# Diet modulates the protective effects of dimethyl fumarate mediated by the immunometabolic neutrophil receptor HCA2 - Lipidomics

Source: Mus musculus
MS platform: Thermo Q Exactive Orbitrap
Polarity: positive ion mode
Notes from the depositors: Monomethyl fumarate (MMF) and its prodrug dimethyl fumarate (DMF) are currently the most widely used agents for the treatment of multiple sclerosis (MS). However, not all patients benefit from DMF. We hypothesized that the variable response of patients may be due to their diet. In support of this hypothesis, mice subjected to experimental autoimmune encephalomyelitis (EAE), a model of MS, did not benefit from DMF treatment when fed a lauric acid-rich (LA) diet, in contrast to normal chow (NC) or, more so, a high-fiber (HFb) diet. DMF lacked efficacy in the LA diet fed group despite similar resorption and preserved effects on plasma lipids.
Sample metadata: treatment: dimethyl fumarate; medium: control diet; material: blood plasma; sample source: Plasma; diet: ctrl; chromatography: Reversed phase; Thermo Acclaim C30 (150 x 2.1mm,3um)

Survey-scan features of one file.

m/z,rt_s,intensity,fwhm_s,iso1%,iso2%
687.5675,1114,7.7e5,17,55,19
966.8576,1114,6.4e5,8,-,-
1766.3271,1114,5.5e5,8,140,75
908.7333,1114,5.2e5,10,63,-
1636.3721,1114,3.7e5,8,-,-
1034.7519,1114,3.6e5,10,74,-
907.7746,1114,3.2e5,15,52,33
282.2782,1114,2.8e5,13,-,-
972.8152,1114,2.4e5,8,-,-
716.8785,1114,2.1e5,72,-,-
987.6814,1116,7.2e6,13,71,32
1008.7750,1116,2.6e6,11,55,21
840.7066,1116,1.9e6,21,60,-
1920.4258,1116,1.7e6,8,138,93
995.7875,1116,1.7e6,11,32,9
898.7222,1116,1.4e6,17,62,17
845.6614,1116,1.2e6,22,46,18
1007.7769,1116,1.1e6,11,-,-
621.4865,1116,1.0e6,13,42,-
647.5024,1116,8.1e5,11,38,-
1870.4085,1116,7.4e5,8,154,95
599.5024,1116,6.6e5,13,-,-
1970.4363,1116,5.2e5,6,122,-
950.7304,1116,5.0e5,11,-,-
1175.6671,1116,3.9e5,8,74,-
928.7372,1116,3.0e5,13,68,-
822.7292,1116,2.8e5,11,64,-
1243.6570,1116,2.5e5,8,39,-
972.6080,1116,2.4e5,13,-,-
933.6947,1116,2.2e5,15,-,-
669.4874,1116,2.2e5,11,-,-
1046.8004,1116,2.1e5,15,-,-
1038.7827,1116,2.0e5,21,88,-
782.7396,1116,2.0e5,8,-,-
890.7228,1118,3.6e6,13,68,-
895.6780,1118,2.5e6,15,60,-
910.7482,1118,2.1e6,13,67,24
915.7036,1118,1.6e6,13,-,-
1037.6981,1118,1.6e6,13,81,68
937.6670,1118,1.2e6,19,68,24
1058.7885,1118,5.3e5,11,57,-
958.7623,1118,4.4e5,15,53,-
1057.7946,1118,2.7e5,13,-,-
430.9132,1118,2.3e5,137,-,-
1845.3976,1118,2.1e5,8,-,-
1042.7843,1120,1.7e6,11,74,39
894.7221,1120,1.5e6,8,-,-
1047.7390,1120,1.1e6,11,74,30
988.8226,1120,2.7e5,9,-,-
911.6547,1120,2.2e5,13,71,-
993.8316,1120,2.1e5,13,80,-
1143.3681,1123,9.5e5,8,-,-
717.6000,1123,5.9e5,11,-,-
1145.3666,1123,5.7e5,8,-,-
814.6899,1123,5.1e5,29,-,-
743.6152,1123,4.5e5,16,36,-
712.6444,1123,4.4e5,11,58,-
738.6597,1123,4.3e5,20,-,-
819.6482,1123,2.7e5,11,58,-
995.7093,1125,1.6e6,8,64,-
990.7524,1125,1.6e6,11,81,-
897.7482,1125,1.2e6,30,-,-
1277.3527,1125,7.8e5,8,84,65
1276.3514,1125,5.7e5,11,-,-
913.6673,1127,2.3e6,11,77,19
965.7212,1127,7.4e5,8,-,-
685.6095,1127,5.0e5,14,-,-
660.5970,1127,4.3e5,19,-,-
1772.3957,1127,4.2e5,16,-,-
960.7637,1129,1.3e6,16,68,-
875.7106,1129,1.0e6,14,62,25
889.6894,1129,7.4e5,11,-,-
934.7570,1129,7.1e5,21,58,-
863.6716,1129,7.0e5,11,-,-
860.7087,1129,4.4e5,20,63,-
615.4971,1129,3.2e5,24,51,-
959.7064,1129,2.6e5,19,70,-
851.6701,1129,2.4e5,9,-,-
888.7636,1132,2.6e6,23,67,-
597.4861,1132,2.4e6,14,47,-
884.7320,1132,1.4e6,9,49,-
1822.4077,1132,1.1e6,12,146,-
871.7361,1132,1.0e6,25,60,22
575.5015,1132,8.2e5,14,48,-
601.5176,1132,7.3e5,19,53,-
595.4703,1132,6.3e5,14,41,-
859.7223,1132,5.6e5,11,-,-
1897.4249,1132,5.4e5,12,-,-
1073.7531,1132,5.1e5,10,83,-
878.7210,1132,3.9e5,11,47,-
1818.4522,1132,3.7e5,10,-,-
1846.4103,1132,3.5e5,16,125,-
688.6558,1132,3.3e5,14,-,-
845.7194,1132,3.2e5,23,73,-
929.7900,1132,2.7e5,9,-,-
1896.4220,1132,2.6e5,6,-,-
589.4808,1132,2.6e5,11,-,-
1922.4394,1134,7.1e6,10,138,102
963.6814,1134,6.5e6,17,72,30
1020.7953,1134,6.2e6,13,68,27
1034.7894,1134,5.7e6,10,63,21
647.5012,1134,5.6e6,10,48,11
1872.4233,1134,4.2e6,10,160,96
984.7748,1134,3.8e6,13,60,21
1972.4539,1134,3.6e6,10,146,102
1033.7919,1134,3.0e6,10,-,-
1042.7810,1134,2.6e6,13,84,-
983.7785,1134,2.1e6,13,-,-
621.4853,1134,1.9e6,10,-,-
623.5013,1134,1.9e6,10,-,-
1918.4876,1134,1.8e6,10,68,-
636.6627,1134,1.8e6,10,53,-
926.7286,1134,1.6e6,10,40,24
1065.7112,1134,1.5e6,13,71,-
633.5771,1134,1.4e6,13,43,-
1068.7971,1134,1.4e6,10,92,-
980.7671,1134,1.2e6,10,58,-
659.5935,1134,1.2e6,21,-,-
1869.4715,1134,1.1e6,7,-,-
764.6743,1134,1.1e6,13,49,-
1867.4707,1134,9.0e5,10,-,-
695.5011,1134,8.7e5,10,49,-
645.4851,1134,8.2e5,12,45,-
862.7490,1134,8.1e5,12,66,-
1201.6806,1134,8.0e5,7,77,-
954.7516,1134,7.9e5,14,70,-
666.6742,1134,7.7e5,12,56,-
898.7532,1134,6.1e5,24,-,-
1151.6707,1134,5.8e5,13,99,-
619.6006,1134,5.3e5,14,38,-
577.5177,1134,5.1e5,16,47,-
593.5838,1134,4.9e5,14,-,-
813.6843,1134,4.6e5,27,-,-
1270.6704,1134,4.6e5,7,-,-
1219.6560,1134,4.2e5,10,106,-
1130.8709,1134,3.7e5,29,64,-
973.7890,1134,3.5e5,7,-,-
910.6971,1134,3.1e5,26,-,-
1287.6415,1134,3.1e5,10,92,-
658.6449,1134,3.1e5,10,-,-
1355.6385,1134,2.9e5,13,-,-
637.6112,1134,2.9e5,8,-,-
654.6380,1134,2.7e5,14,-,-
655.6411,1134,2.5e5,10,-,-
1183.9001,1134,2.2e5,14,-,-
866.7214,1136,6.5e6,15,55,-
1019.7852,1136,5.2e6,15,-,-
1047.7372,1136,9.1e5,13,80,-
923.7652,1136,8.0e5,28,61,-
918.8058,1136,7.0e5,17,46,-
1156.8872,1136,6.5e5,19,68,-
769.6291,1136,5.2e5,17,54,-
1796.3913,1136,4.1e5,14,94,-
1948.4511,1136,3.4e5,13,115,-
828.7051,1136,2.9e5,10,-,-
1048.8289,1136,2.8e5,13,-,-
604.5361,1136,2.6e5,13,-,-
551.5016,1136,2.5e5,21,-,-
709.5511,1136,2.2e5,17,-,-
1423.6236,1136,2.2e5,13,-,-
986.7278,1136,2.1e5,20,-,-
710.6998,1136,2.0e5,12,-,-
871.6773,1139,2.9e6,30,65,-
1023.7390,1139,2.1e6,28,85,-
891.7835,1139,1.1e6,36,-,-
896.7388,1139,8.9e5,23,-,-
940.7943,1139,4.5e5,12,75,-
685.5516,1139,4.0e5,32,56,-
887.6515,1139,3.2e5,27,-,-
706.6685,1139,2.1e5,12,-,-
939.7844,1139,2.0e5,21,-,-
816.7059,1141,3.6e6,18,53,-
821.6616,1141,1.9e6,12,60,20
700.6570,1141,8.4e5,10,-,-
869.7192,1141,6.1e5,17,44,-
660.6640,1141,6.0e5,13,56,-
711.6246,1141,5.3e5,15,-,-
865.7668,1141,4.2e5,20,60,-
1039.7122,1141,3.4e5,25,-,-
678.6747,1141,3.0e5,10,-,-
936.7647,1144,1.6e6,18,58,-
941.7216,1144,1.1e6,12,-,-
795.6451,1144,6.4e5,22,51,-
859.6763,1144,4.1e5,15,-,-
1352.3691,1146,1.0e6,10,74,-
1217.3842,1146,8.0e5,10,101,71
854.7218,1146,6.9e5,28,64,-
935.7098,1146,6.4e5,15,70,-
1216.3861,1146,6.2e5,10,-,-
909.6930,1146,4.8e5,18,-,-
498.9005,1146,2.0e5,93,-,-
580.9037,1146,2.0e5,111,-,-
930.7524,1148,1.8e6,15,71,-
904.7382,1148,1.2e6,15,61,-
790.6894,1148,1.2e6,28,63,23
1898.4377,1148,7.6e5,15,141,-
1381.6480,1148,6.3e5,10,52,-
865.6886,1148,5.3e5,12,-,-
1042.8170,1148,5.2e5,12,-,-
1121.8949,1148,4.3e5,12,-,-
